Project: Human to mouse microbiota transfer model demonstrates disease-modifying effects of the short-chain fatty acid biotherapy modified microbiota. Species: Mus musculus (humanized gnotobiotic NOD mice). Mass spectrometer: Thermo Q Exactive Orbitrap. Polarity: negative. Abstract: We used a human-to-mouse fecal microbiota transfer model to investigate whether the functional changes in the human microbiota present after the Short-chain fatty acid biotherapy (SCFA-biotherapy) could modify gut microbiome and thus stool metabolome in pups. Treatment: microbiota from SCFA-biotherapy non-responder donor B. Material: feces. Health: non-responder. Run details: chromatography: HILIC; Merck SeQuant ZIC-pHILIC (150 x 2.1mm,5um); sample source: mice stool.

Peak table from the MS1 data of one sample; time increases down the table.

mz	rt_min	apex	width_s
292.081	10.42	3.7e5	55
199.097	10.42	3.5e5	88
231.123	10.42	3.0e5	15
380.096	10.42	2.9e5	23
250.093	10.42	2.8e5	10
214.072	10.44	2.1e6	29
230.066	10.44	1.1e6	44
320.077	10.44	7.2e5	24
177.077	10.44	7.1e5	34
595.129	10.44	3.9e5	15
246.989	10.44	3.4e5	20
291.017	10.44	3.3e5	10
152.036	10.44	2.8e5	12
94.030	10.44	2.7e5	34
277.039	10.45	7.7e5	17
188.939	10.45	4.0e5	37
91.040	10.47	1.8e6	9
134.049	10.47	8.2e5	25
321.108	10.47	6.3e5	16
287.102	10.47	4.3e5	16
549.111	10.47	3.5e5	19
152.002	10.48	6.0e5	15
225.050	10.48	4.9e5	13
224.971	10.48	4.5e5	7
225.030	10.48	4.2e5	18
227.092	10.48	2.8e5	15
127.040	10.50	1.2e6	40
204.051	10.50	8.9e5	26
327.132	10.50	8.4e5	17
476.085	10.50	4.6e5	23
162.049	10.50	3.5e5	28
317.033	10.50	2.9e5	8
478.112	10.51	9.4e5	14
362.117	10.51	5.5e5	23
368.146	10.51	4.7e5	19
279.097	10.51	3.7e5	34
361.095	10.51	2.8e5	15
394.113	10.51	2.7e5	10
396.188	10.53	1.2e6	19
155.035	10.53	8.3e5	33
